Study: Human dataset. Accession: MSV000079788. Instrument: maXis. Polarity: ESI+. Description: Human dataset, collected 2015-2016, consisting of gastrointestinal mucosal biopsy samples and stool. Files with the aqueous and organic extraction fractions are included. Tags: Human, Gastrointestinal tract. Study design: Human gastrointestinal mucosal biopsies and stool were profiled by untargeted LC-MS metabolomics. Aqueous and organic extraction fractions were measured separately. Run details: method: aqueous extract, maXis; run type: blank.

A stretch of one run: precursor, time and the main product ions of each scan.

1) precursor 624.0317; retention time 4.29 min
# INTENSE [33-100%]
622.029
# MODERATE [8-33%]
540.005
# FAINT [0-8%]
477.989, 558.015, 455.986, 393.970, 475.991, 624.032, 415.971

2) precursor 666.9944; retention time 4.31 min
# INTENSE [33-100%]
622.026
# MODERATE [8-33%]
540.003, 623.026
# FAINT [0-8%]
478.000, 624.027, 602.013, 603.034, 234.289, 520.072, 456.011

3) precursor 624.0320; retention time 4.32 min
# INTENSE [33-100%]
622.029
# MODERATE [8-33%]
540.005
# FAINT [0-8%]
477.988, 558.014, 393.970, 624.033, 475.992, 455.985

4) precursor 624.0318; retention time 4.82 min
# INTENSE [33-100%]
622.029
# MODERATE [8-33%]
540.005
# FAINT [0-8%]
477.988, 558.016, 393.970, 475.993, 624.032, 455.987, 415.972

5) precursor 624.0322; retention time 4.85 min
# INTENSE [33-100%]
622.029
# MODERATE [8-33%]
540.005
# FAINT [0-8%]
477.988, 558.016, 455.985, 393.969, 475.992, 413.975, 624.031, 331.953

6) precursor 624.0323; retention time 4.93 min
# INTENSE [33-100%]
622.029
# MODERATE [8-33%]
540.005
# FAINT [0-8%]
477.989, 558.015, 455.987, 475.991, 393.970, 624.033, 413.976, 331.954

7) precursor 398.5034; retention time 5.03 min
# INTENSE [33-100%]
115.958, 133.969
# MODERATE [8-33%]
331.952, 373.966, 393.962, 271.928, 125.988, 254.926, 229.921, 267.828

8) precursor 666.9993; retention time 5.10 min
# INTENSE [33-100%]
622.028
# MODERATE [8-33%]
623.029, 540.008
# FAINT [0-8%]
624.025, 413.981, 541.018, 331.955, 477.990, 540.060, 551.881

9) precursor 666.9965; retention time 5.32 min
# INTENSE [33-100%]
622.028
# MODERATE [8-33%]
623.031, 540.012
# FAINT [0-8%]
393.970, 623.117, 624.039, 482.372, 625.155, 154.985, 477.004

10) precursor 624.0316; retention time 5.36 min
# INTENSE [33-100%]
622.029
# MODERATE [8-33%]
540.005
# FAINT [0-8%]
477.988, 558.016, 393.968, 475.991, 455.986, 624.034, 413.976, 415.971

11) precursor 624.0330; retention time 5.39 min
# INTENSE [33-100%]
622.029
# MODERATE [8-33%]
540.005
# FAINT [0-8%]
477.989, 558.015, 393.970, 475.993, 455.986, 413.976, 541.007

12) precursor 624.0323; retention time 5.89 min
# INTENSE [33-100%]
622.029
# MODERATE [8-33%]
540.005
# FAINT [0-8%]
477.987, 558.015, 393.969, 475.993, 455.986, 624.032, 413.978, 331.953

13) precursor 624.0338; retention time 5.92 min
# INTENSE [33-100%]
622.028
# MODERATE [8-33%]
540.005
# FAINT [0-8%]
477.987, 558.015, 393.968, 475.993, 624.032, 455.987, 413.975, 415.970

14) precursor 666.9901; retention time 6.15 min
# INTENSE [33-100%]
622.028
# MODERATE [8-33%]
623.029, 540.004
# FAINT [0-8%]
558.023, 477.988, 541.003, 624.032, 475.989, 482.389, 356.693

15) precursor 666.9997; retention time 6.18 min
# INTENSE [33-100%]
622.027
# MODERATE [8-33%]
623.030, 558.008, 540.006
# FAINT [0-8%]
477.987, 624.039, 393.975, 456.992, 464.086, 475.986

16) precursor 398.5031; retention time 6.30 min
# INTENSE [33-100%]
115.958, 133.970, 247.933
# MODERATE [8-33%]
336.994, 243.934, 353.965, 117.959, 375.961, 393.966, 355.943

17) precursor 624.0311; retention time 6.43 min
# INTENSE [33-100%]
622.029
# MODERATE [8-33%]
540.005
# FAINT [0-8%]
477.989, 393.969, 558.016, 475.993, 455.987, 624.033, 413.975

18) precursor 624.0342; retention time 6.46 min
# INTENSE [33-100%]
622.029
# MODERATE [8-33%]
540.005
# FAINT [0-8%]
477.989, 558.014, 393.971, 624.033, 475.993, 455.986, 413.976, 415.972

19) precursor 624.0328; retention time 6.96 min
# INTENSE [33-100%]
622.029
# MODERATE [8-33%]
540.005
# FAINT [0-8%]
558.015, 477.987, 393.970, 475.992, 455.986, 624.033, 331.953

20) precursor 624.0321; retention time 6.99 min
# INTENSE [33-100%]
622.029
# MODERATE [8-33%]
540.005
# FAINT [0-8%]
477.988, 558.015, 393.969, 455.985, 475.993, 413.975, 415.971

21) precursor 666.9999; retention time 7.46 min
# INTENSE [33-100%]
622.026, 623.028
# MODERATE [8-33%]
624.035, 477.996, 485.271, 532.177
# FAINT [0-8%]
540.014, 476.037, 450.295, 363.885

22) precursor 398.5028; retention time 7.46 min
# INTENSE [33-100%]
115.959, 133.968
# MODERATE [8-33%]
331.949, 249.934, 331.213, 117.959, 257.980, 285.955, 308.974, 168.004

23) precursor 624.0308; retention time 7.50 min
# INTENSE [33-100%]
622.028
# MODERATE [8-33%]
540.005
# FAINT [0-8%]
477.988, 558.014, 475.992, 393.969, 455.984, 624.032, 415.971, 413.976

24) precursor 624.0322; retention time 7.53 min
# INTENSE [33-100%]
622.029
# MODERATE [8-33%]
540.004
# FAINT [0-8%]
477.988, 393.969, 558.016, 455.986, 475.994, 624.033, 415.972

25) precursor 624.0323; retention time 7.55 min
# INTENSE [33-100%]
622.029
# MODERATE [8-33%]
540.006
# FAINT [0-8%]
477.989, 558.017, 393.970, 475.993, 415.971, 455.987, 413.975, 624.031

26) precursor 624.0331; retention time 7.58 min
# INTENSE [33-100%]
622.029
# MODERATE [8-33%]
540.004
# FAINT [0-8%]
477.988, 558.015, 475.992, 393.970, 455.987, 415.971, 331.954

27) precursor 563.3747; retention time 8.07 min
# INTENSE [33-100%]
563.374
# FAINT [0-8%]
393.482, 188.022, 499.704, 177.109, 110.980, 361.973, 374.310, 192.947, 450.257

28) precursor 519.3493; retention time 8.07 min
# INTENSE [33-100%]
519.348
# FAINT [0-8%]
220.030, 333.384, 342.902, 194.981, 486.866, 320.873, 419.753, 501.821, 396.837

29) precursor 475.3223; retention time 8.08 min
# INTENSE [33-100%]
475.321
# MODERATE [8-33%]
337.201, 300.905, 338.978, 339.260, 329.101
# FAINT [0-8%]
320.201, 402.854, 363.188, 153.977

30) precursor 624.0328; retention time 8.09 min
# INTENSE [33-100%]
622.029
# MODERATE [8-33%]
540.005
# FAINT [0-8%]
477.988, 558.015, 475.992, 393.969, 455.986, 624.031, 413.977

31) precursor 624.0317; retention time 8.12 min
# INTENSE [33-100%]
622.029
# MODERATE [8-33%]
540.005
# FAINT [0-8%]
558.014, 477.988, 393.969, 475.993, 331.952, 413.975, 455.987, 415.972

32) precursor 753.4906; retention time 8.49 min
# INTENSE [33-100%]
753.494
# FAINT [0-8%]
177.124, 692.948, 677.981, 539.581, 451.760, 419.166, 239.087, 503.020, 537.049

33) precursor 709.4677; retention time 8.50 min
# INTENSE [33-100%]
709.470
# FAINT [0-8%]
425.322, 508.823, 622.028, 476.293, 391.934, 592.713, 651.928, 158.965, 374.252

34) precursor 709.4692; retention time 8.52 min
# INTENSE [33-100%]
709.467
# FAINT [0-8%]
544.834, 247.949, 668.511, 230.031, 614.951, 523.218, 622.020, 579.106, 273.154

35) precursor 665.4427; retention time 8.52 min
# INTENSE [33-100%]
665.442
# MODERATE [8-33%]
622.025
# FAINT [0-8%]
623.037, 540.017, 624.045, 585.110, 663.566, 297.118, 460.070, 534.711

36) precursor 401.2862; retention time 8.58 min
# INTENSE [33-100%]
401.286
# MODERATE [8-33%]
115.961, 133.968
# FAINT [0-8%]
290.927, 131.977, 288.932, 333.950, 373.957, 126.964, 271.934

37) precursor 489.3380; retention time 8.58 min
# INTENSE [33-100%]
489.339
# FAINT [0-8%]
483.298, 332.214, 284.006, 313.763, 359.146, 355.220, 415.917, 160.049, 288.854

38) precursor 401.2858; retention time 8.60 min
# INTENSE [33-100%]
401.286, 115.960
# MODERATE [8-33%]
296.291, 133.972, 247.931, 126.967, 248.911, 311.944, 373.960, 113.963

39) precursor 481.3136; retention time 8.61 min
# INTENSE [33-100%]
481.310
# MODERATE [8-33%]
259.832, 320.066, 346.904, 257.224, 394.895, 162.911, 251.943, 302.884, 399.145

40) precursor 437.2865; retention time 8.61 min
# INTENSE [33-100%]
437.288
# MODERATE [8-33%]
133.018, 284.941, 239.118, 299.174, 242.260, 280.217, 186.939, 97.971, 223.954

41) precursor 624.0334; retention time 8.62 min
# INTENSE [33-100%]
622.029
# MODERATE [8-33%]
540.005
# FAINT [0-8%]
477.988, 558.015, 475.993, 393.969, 455.986, 624.032, 413.976

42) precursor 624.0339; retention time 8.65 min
# INTENSE [33-100%]
622.029
# MODERATE [8-33%]
540.006
# FAINT [0-8%]
477.989, 558.015, 393.969, 475.993, 455.985, 415.970, 624.031, 331.954

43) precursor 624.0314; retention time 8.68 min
# INTENSE [33-100%]
622.029
# MODERATE [8-33%]
540.005
# FAINT [0-8%]
477.988, 558.016, 393.970, 415.971, 624.031, 475.992, 455.987, 413.977

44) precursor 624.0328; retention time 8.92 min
# INTENSE [33-100%]
622.029
# MODERATE [8-33%]
540.005
# FAINT [0-8%]
558.015, 477.988, 393.970, 475.993, 455.986, 624.032, 413.975, 415.971

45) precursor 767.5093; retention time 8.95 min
# INTENSE [33-100%]
767.512
# FAINT [0-8%]
149.137, 135.092, 176.118, 158.967, 345.173, 353.215, 213.109, 686.027, 402.460

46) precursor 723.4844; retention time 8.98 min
# INTENSE [33-100%]
723.484
# FAINT [0-8%]
171.076, 500.735, 508.303, 482.477, 531.430, 135.175, 492.795, 208.007, 473.481

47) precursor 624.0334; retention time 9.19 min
# INTENSE [33-100%]
622.029
# MODERATE [8-33%]
540.005
# FAINT [0-8%]
477.989, 558.015, 475.993, 393.969, 455.985, 624.032, 415.969, 541.007

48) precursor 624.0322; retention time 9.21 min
# INTENSE [33-100%]
622.029
# MODERATE [8-33%]
540.005
# FAINT [0-8%]
477.987, 558.015, 393.971, 475.990, 455.986, 624.033, 413.974

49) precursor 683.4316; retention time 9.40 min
# INTENSE [33-100%]
683.432
# MODERATE [8-33%]
644.014, 339.806, 142.067, 131.072, 90.972, 292.228, 507.684, 512.605, 133.094

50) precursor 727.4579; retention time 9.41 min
# INTENSE [33-100%]
727.459
# MODERATE [8-33%]
176.974, 489.747, 248.215, 149.132, 634.580, 441.309, 484.746, 673.913, 175.088

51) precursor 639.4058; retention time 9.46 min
# INTENSE [33-100%]
639.407
# MODERATE [8-33%]
474.689, 327.235, 494.665, 345.842, 379.175, 358.103, 375.243, 268.014, 431.092

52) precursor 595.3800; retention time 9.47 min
# INTENSE [33-100%]
595.381
# MODERATE [8-33%]
301.141
# FAINT [0-8%]
458.200, 317.111, 368.041, 149.024, 284.043, 313.960, 313.256, 257.144

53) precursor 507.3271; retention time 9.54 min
# INTENSE [33-100%]
507.327
# MODERATE [8-33%]
261.041, 449.249
# FAINT [0-8%]
379.822, 248.929, 447.688, 159.007, 275.152, 362.869, 293.970

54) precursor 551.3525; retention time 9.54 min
# INTENSE [33-100%]
551.353
# MODERATE [8-33%]
384.906, 502.151, 111.049, 140.029, 222.900, 244.993, 374.122, 451.903, 230.987

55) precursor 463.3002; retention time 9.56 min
# INTENSE [33-100%]
463.301
# MODERATE [8-33%]
377.194, 127.039, 149.020, 330.140, 149.091, 184.982, 188.014, 333.990, 156.078

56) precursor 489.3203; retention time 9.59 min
# INTENSE [33-100%]
489.320, 321.136
# MODERATE [8-33%]
322.136, 272.947, 186.939, 240.966, 149.993, 239.964, 115.960, 423.667

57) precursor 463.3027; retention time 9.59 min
# INTENSE [33-100%]
463.299
# MODERATE [8-33%]
313.144, 264.990, 218.127, 239.149, 392.921, 93.070, 125.035, 337.155, 341.832

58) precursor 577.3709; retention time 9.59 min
# INTENSE [33-100%]
577.372, 301.141, 409.187
# MODERATE [8-33%]
410.198, 398.736, 411.187, 315.198, 511.373, 544.440, 203.066

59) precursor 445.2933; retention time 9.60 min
# INTENSE [33-100%]
277.104
# MODERATE [8-33%]
445.299, 278.110, 405.048, 290.901, 381.765, 149.023, 184.990, 255.928, 406.794

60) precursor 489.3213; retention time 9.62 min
# INTENSE [33-100%]
489.319, 321.132
# MODERATE [8-33%]
250.793, 322.133, 184.072, 225.062, 272.084, 228.838, 382.263, 338.938

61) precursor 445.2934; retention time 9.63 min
# INTENSE [33-100%]
277.106
# MODERATE [8-33%]
278.108, 443.355, 443.327, 131.943, 359.217, 212.825, 330.136, 310.879, 358.148

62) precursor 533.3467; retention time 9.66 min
# INTENSE [33-100%]
533.348
# MODERATE [8-33%]
365.161, 366.156, 152.057, 413.783, 117.134, 137.142, 325.099, 531.392, 417.264

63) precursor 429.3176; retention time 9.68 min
# INTENSE [33-100%]
429.318
# MODERATE [8-33%]
355.187, 336.183, 353.177, 403.138, 337.182, 341.207
# FAINT [0-8%]
324.272, 163.976, 359.681

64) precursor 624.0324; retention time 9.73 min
# INTENSE [33-100%]
622.029
# MODERATE [8-33%]
540.005
# FAINT [0-8%]
477.989, 558.015, 393.969, 624.035, 475.992, 415.972, 413.977, 455.987

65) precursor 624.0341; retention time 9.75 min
# INTENSE [33-100%]
622.030
# MODERATE [8-33%]
540.005
# FAINT [0-8%]
477.990, 558.015, 475.992, 393.970, 624.033, 455.985, 413.977, 415.971

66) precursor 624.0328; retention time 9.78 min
# INTENSE [33-100%]
622.029
# MODERATE [8-33%]
540.005
# FAINT [0-8%]
477.988, 558.015, 393.969, 475.991, 413.975, 455.987, 331.952, 541.007

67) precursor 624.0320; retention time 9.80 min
# INTENSE [33-100%]
622.029
# MODERATE [8-33%]
540.005
# FAINT [0-8%]
477.989, 558.016, 393.971, 455.987, 475.992, 624.034, 415.972, 541.009

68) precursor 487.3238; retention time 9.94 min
# INTENSE [33-100%]
487.323
# MODERATE [8-33%]
331.210, 116.970, 183.041, 151.012, 250.955, 151.961, 288.860, 342.390, 225.770

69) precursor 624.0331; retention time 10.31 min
# INTENSE [33-100%]
622.030
# MODERATE [8-33%]
540.005
# FAINT [0-8%]
477.987, 558.014, 393.969, 475.993, 624.032, 331.954, 413.978, 455.987

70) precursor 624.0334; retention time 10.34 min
# INTENSE [33-100%]
622.029
# MODERATE [8-33%]
540.006
# FAINT [0-8%]
558.016, 477.989, 393.969, 475.992, 624.034, 455.986, 413.975, 415.972

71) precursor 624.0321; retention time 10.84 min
# INTENSE [33-100%]
622.029
# MODERATE [8-33%]
540.006
# FAINT [0-8%]
477.989, 558.015, 393.969, 475.993, 413.976, 415.971, 624.033, 455.986

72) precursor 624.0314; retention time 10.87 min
# INTENSE [33-100%]
622.029
# MODERATE [8-33%]
540.005
# FAINT [0-8%]
477.988, 558.014, 475.993, 393.970, 624.031, 455.986, 415.971, 289.942

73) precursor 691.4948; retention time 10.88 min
# INTENSE [33-100%]
691.497
# MODERATE [8-33%]
397.859, 107.970
# FAINT [0-8%]
483.469, 495.740, 535.079, 259.905, 193.912, 385.226, 184.886

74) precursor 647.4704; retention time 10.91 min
# INTENSE [33-100%]
647.470
# MODERATE [8-33%]
644.012, 212.002, 323.224, 411.147, 477.261, 520.027, 343.970, 363.722, 301.144

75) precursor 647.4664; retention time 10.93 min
# INTENSE [33-100%]
647.470
# FAINT [0-8%]
445.864, 212.052, 475.174, 184.888, 398.740, 384.914, 176.065, 279.947, 354.752

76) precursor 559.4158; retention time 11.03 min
# INTENSE [33-100%]
559.417
# FAINT [0-8%]
283.206, 497.130, 437.119, 515.377, 386.761, 409.774, 413.872, 491.884, 373.230

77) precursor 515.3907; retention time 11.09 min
# INTENSE [33-100%]
515.389
# MODERATE [8-33%]
235.874, 252.932, 231.054, 244.064, 331.981
# FAINT [0-8%]
452.073, 413.117, 416.327, 301.144

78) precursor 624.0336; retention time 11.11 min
# INTENSE [33-100%]
622.029
# MODERATE [8-33%]
540.005
# FAINT [0-8%]
477.989, 558.016, 393.970, 415.972, 475.994, 455.985, 331.953, 413.976

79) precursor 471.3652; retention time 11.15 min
# INTENSE [33-100%]
471.364
# MODERATE [8-33%]
469.308, 208.024, 243.199, 381.824, 284.998, 101.056, 210.036, 224.901, 381.731

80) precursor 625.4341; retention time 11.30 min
# INTENSE [33-100%]
622.028, 623.030
# MODERATE [8-33%]
540.004
# FAINT [0-8%]
477.986, 475.993, 558.017, 393.972, 541.007, 413.977, 351.961

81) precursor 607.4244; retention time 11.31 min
# INTENSE [33-100%]
310.159, 311.166, 347.186, 184.018, 329.176, 188.013, 170.002, 212.051, 142.007, 155.988

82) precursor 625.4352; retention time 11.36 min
# INTENSE [33-100%]
622.028, 623.031
# MODERATE [8-33%]
540.004, 477.988
# FAINT [0-8%]
475.994, 393.969, 541.008, 413.976, 558.016, 455.984

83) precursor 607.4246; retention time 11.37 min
# INTENSE [33-100%]
311.163, 170.001, 329.178, 347.185, 310.159, 184.018, 141.973, 202.029, 188.012
# MODERATE [8-33%]
129.970

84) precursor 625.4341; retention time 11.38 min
# INTENSE [33-100%]
622.028, 623.030
# MODERATE [8-33%]
540.005
# FAINT [0-8%]
477.989, 541.008, 475.994, 558.015, 455.986, 393.969, 413.976

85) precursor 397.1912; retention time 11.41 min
# INTENSE [33-100%]
174.990, 173.010, 141.958, 158.994, 170.993, 198.998, 160.990, 191.001, 201.044, 142.008

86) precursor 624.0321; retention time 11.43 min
# INTENSE [33-100%]
622.029
# MODERATE [8-33%]
540.005
# FAINT [0-8%]
477.989, 558.014, 393.970, 475.992, 455.986, 624.033, 415.972, 413.976

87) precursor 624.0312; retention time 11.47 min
# INTENSE [33-100%]
622.029
# MODERATE [8-33%]
540.004
# FAINT [0-8%]
558.015, 477.988, 455.986, 393.970, 624.033, 475.993, 415.971, 413.973

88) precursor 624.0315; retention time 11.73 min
# INTENSE [33-100%]
622.029
# MODERATE [8-33%]
540.005
# FAINT [0-8%]
477.988, 558.015, 475.992, 393.970, 624.032, 455.987, 331.952, 413.977

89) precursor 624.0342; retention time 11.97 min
# INTENSE [33-100%]
622.029
# MODERATE [8-33%]
540.006
# FAINT [0-8%]
477.989, 558.015, 624.032, 393.968, 475.995, 455.987, 413.975, 541.009

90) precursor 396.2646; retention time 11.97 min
# INTENSE [33-100%]
229.158
# MODERATE [8-33%]
257.190, 331.174, 170.994, 230.164, 115.967, 173.010, 244.181, 141.960, 245.185

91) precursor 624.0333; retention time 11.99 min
# INTENSE [33-100%]
622.029
# MODERATE [8-33%]
540.005
# FAINT [0-8%]
477.989, 558.015, 393.971, 455.985, 475.992, 624.032, 415.973, 413.976

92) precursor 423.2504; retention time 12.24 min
# INTENSE [33-100%]
173.012, 174.990, 158.995, 170.996, 189.004, 375.217, 184.985, 341.195, 335.160, 337.185

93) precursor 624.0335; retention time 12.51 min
# INTENSE [33-100%]
622.029
# MODERATE [8-33%]
540.006
# FAINT [0-8%]
477.988, 558.016, 393.970, 475.994, 624.034, 455.988, 413.977

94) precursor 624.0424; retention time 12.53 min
# INTENSE [33-100%]
622.038
# MODERATE [8-33%]
540.014
# FAINT [0-8%]
477.996, 558.023, 393.975, 475.999, 415.978, 455.993, 624.040, 541.016

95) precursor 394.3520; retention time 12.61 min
# INTENSE [33-100%]
394.353
# MODERATE [8-33%]
134.098, 313.173, 322.261, 174.993, 327.169, 131.000, 173.021, 365.212, 158.042

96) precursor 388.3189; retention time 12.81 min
# INTENSE [33-100%]
149.022
# MODERATE [8-33%]
284.070, 346.201, 103.859, 131.973, 149.052, 266.922, 342.321, 119.954, 167.046

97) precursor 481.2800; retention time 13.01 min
# INTENSE [33-100%]
481.280
# MODERATE [8-33%]
184.884, 323.093, 174.997, 155.002, 240.979, 173.010, 192.863, 339.214, 415.294

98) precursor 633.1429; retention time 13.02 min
# INTENSE [33-100%]
633.147
# MODERATE [8-33%]
355.066, 358.065, 158.959, 357.064, 225.059, 302.806, 291.130, 251.985, 267.996

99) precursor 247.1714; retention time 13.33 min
# INTENSE [33-100%]
124.090
# MODERATE [8-33%]
148.090, 125.091, 107.064, 186.889, 147.958, 150.099, 166.123, 137.954, 165.135

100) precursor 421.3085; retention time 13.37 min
# INTENSE [33-100%]
421.309, 149.022, 365.250
# MODERATE [8-33%]
174.990, 419.282, 184.987, 309.182, 201.971, 170.996, 109.981
